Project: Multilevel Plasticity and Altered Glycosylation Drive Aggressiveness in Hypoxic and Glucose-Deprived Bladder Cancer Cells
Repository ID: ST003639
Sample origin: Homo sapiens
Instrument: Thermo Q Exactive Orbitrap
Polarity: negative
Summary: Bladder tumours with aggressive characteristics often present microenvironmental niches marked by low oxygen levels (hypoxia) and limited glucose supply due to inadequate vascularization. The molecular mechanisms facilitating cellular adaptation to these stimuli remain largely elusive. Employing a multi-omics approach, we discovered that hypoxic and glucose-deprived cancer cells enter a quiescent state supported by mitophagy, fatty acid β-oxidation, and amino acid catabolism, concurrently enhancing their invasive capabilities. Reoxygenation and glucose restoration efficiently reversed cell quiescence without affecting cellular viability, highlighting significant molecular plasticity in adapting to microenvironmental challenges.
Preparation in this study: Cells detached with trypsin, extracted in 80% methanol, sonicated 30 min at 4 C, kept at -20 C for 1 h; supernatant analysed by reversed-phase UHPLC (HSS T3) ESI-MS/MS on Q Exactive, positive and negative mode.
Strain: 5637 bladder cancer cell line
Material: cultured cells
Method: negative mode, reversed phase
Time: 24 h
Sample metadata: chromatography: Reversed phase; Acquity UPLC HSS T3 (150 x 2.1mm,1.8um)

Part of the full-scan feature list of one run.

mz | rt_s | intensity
154.0365 | 921 | 8.4e5
146.0102 | 924 | 8.2e6
158.9113 | 924 | 2.1e6
144.9912 | 925 | 4.2e6
885.5513 | 925 | 6.7e5
112.9847 | 931 | 8.6e7
248.9610 | 931 | 2.7e7
146.9077 | 931 | 2.7e7
148.9059 | 931 | 1.2e7
114.9353 | 931 | 5.2e6
178.8801 | 931 | 4.1e6
129.9750 | 931 | 3.0e6
116.9335 | 931 | 2.9e6
180.8786 | 931 | 1.4e6
776.5481 | 931 | 8.9e5
102.9558 | 931 | 7.9e5
212.8350 | 931 | 6.9e5
174.9558 | 932 | 1.3e8
158.9781 | 932 | 2.7e7
304.9152 | 932 | 2.6e7
288.9375 | 932 | 1.4e7
372.9028 | 932 | 1.1e7
440.8903 | 932 | 9.9e6
146.9605 | 932 | 8.8e6
123.9013 | 932 | 8.1e6
257.9197 | 932 | 5.6e6
508.8778 | 932 | 5.5e6
155.8736 | 932 | 4.5e6
303.9130 | 932 | 4.3e6
356.9253 | 932 | 4.3e6
125.8993 | 932 | 3.9e6
570.8487 | 932 | 3.7e6
502.8610 | 932 | 3.5e6
159.9788 | 932 | 3.4e6
178.9488 | 932 | 2.8e6
424.9130 | 932 | 2.7e6
434.8733 | 932 | 2.6e6
157.8715 | 932 | 2.6e6
272.9599 | 932 | 2.4e6
109.0511 | 932 | 2.4e6
130.9829 | 932 | 2.3e6
638.8361 | 932 | 2.2e6
455.8660 | 932 | 2.2e6
171.1388 | 932 | 1.7e6
554.8713 | 932 | 1.5e6
523.8535 | 932 | 1.4e6
243.9475 | 932 | 1.4e6
89.9400 | 932 | 1.4e6
308.9079 | 932 | 1.2e6
102.9224 | 932 | 1.2e6
175.9511 | 932 | 1.2e6
182.0681 | 932 | 1.0e6
188.9717 | 932 | 9.3e5
706.8243 | 932 | 9.2e5
244.9646 | 932 | 9.0e5
310.7935 | 932 | 8.6e5
136.0621 | 932 | 8.3e5
342.7654 | 932 | 8.2e5
653.8122 | 932 | 8.1e5
118.9654 | 932 | 7.8e5
180.9122 | 932 | 7.6e5
592.8386 | 932 | 7.5e5
439.8883 | 932 | 7.3e5
206.9219 | 932 | 6.4e5
316.8885 | 932 | 6.3e5
591.8413 | 932 | 6.0e5
189.9315 | 933 | 1.6e7
320.8873 | 933 | 1.2e7
145.9411 | 933 | 1.0e7
319.8905 | 933 | 1.0e7
307.8679 | 933 | 5.3e6
388.8751 | 933 | 4.1e6
387.8784 | 933 | 3.7e6
143.1071 | 933 | 3.2e6
96.9591 | 933 | 2.7e6
335.8629 | 933 | 2.6e6
276.9146 | 933 | 2.5e6
456.8630 | 933 | 2.3e6
334.8661 | 933 | 2.2e6
121.9123 | 933 | 1.7e6
101.9509 | 933 | 1.7e6
586.8215 | 933 | 1.5e6
306.8702 | 933 | 1.4e6
450.8458 | 933 | 1.4e6
524.8505 | 933 | 1.3e6
518.8334 | 933 | 1.3e6
533.8092 | 933 | 9.0e5
360.8802 | 933 | 8.5e5
654.8095 | 933 | 8.0e5
465.8211 | 933 | 8.0e5
490.8387 | 933 | 7.7e5
206.9506 | 933 | 7.6e5
471.8384 | 933 | 7.5e5
428.8677 | 933 | 6.3e5
190.9283 | 934 | 2.6e7
146.9380 | 934 | 1.9e7
258.9167 | 934 | 4.6e6
102.9478 | 934 | 3.6e6
326.9043 | 934 | 3.3e6
98.9058 | 934 | 2.3e6
188.9330 | 934 | 1.6e6
233.9618 | 934 | 1.3e6
100.9041 | 934 | 9.1e5
336.8596 | 934 | 8.7e5
235.9596 | 934 | 8.5e5
157.1229 | 934 | 8.1e5
198.9227 | 934 | 8.0e5
150.9624 | 934 | 8.0e5
219.1757 | 934 | 7.4e5
534.8059 | 934 | 7.0e5
100.9028 | 934 | 6.6e5
154.9737 | 935 | 1.0e7
126.9785 | 935 | 1.4e6
144.9427 | 935 | 1.1e6
472.8351 | 935 | 9.0e5
180.9731 | 937 | 3.2e7
308.8648 | 937 | 4.9e6
108.9878 | 937 | 1.7e6
148.9667 | 937 | 1.4e6
136.9829 | 937 | 8.0e5
262.8592 | 937 | 7.0e5
466.8180 | 937 | 6.8e5
250.8590 | 937 | 6.6e5
230.9564 | 938 | 3.2e6
124.9828 | 938 | 1.4e6
203.9368 | 938 | 7.5e5
202.9610 | 938 | 6.3e5
132.8671 | 939 | 8.8e6
136.8624 | 939 | 2.5e6
178.9775 | 941 | 1.7e8
150.9823 | 941 | 6.5e7
206.9728 | 941 | 1.6e7
134.8646 | 941 | 8.8e6
210.9622 | 941 | 4.7e6
134.9873 | 941 | 4.3e6
106.9921 | 941 | 3.4e6
306.9457 | 941 | 2.1e6
238.9575 | 941 | 1.5e6
318.8962 | 941 | 1.4e6
182.9668 | 941 | 1.3e6
200.9653 | 941 | 1.1e6
228.9606 | 942 | 1.2e7
122.9872 | 942 | 1.8e6
298.8360 | 942 | 7.7e5
334.9406 | 942 | 6.9e5
380.8668 | 942 | 6.2e5
356.8936 | 942 | 6.1e5
217.9889 | 943 | 9.0e6
189.9937 | 943 | 5.5e6
250.9083 | 943 | 3.6e6
256.9559 | 943 | 2.5e6
252.9466 | 943 | 2.1e6
182.9544 | 943 | 1.5e6
210.9498 | 943 | 1.1e6
178.9710 | 943 | 8.9e5
168.9486 | 944 | 8.9e5
160.8416 | 944 | 8.3e5
159.8864 | 944 | 6.8e5
146.9653 | 946 | 1.4e6
167.9727 | 947 | 1.5e6
225.0020 | 947 | 1.0e6
278.9034 | 947 | 7.4e5
280.9413 | 947 | 6.3e5
195.9679 | 951 | 3.6e6
267.9113 | 956 | 2.3e6
239.9160 | 956 | 1.1e6
367.8365 | 956 | 6.4e5
324.8595 | 959 | 1.1e6
278.8541 | 960 | 2.1e6
135.9458 | 960 | 7.2e5
184.9341 | 961 | 6.8e5
213.8878 | 964 | 2.0e6
395.7820 | 964 | 6.4e5
156.9388 | 965 | 9.8e5
178.9159 | 965 | 7.0e5
174.9558 | 1063 | 8.9e6
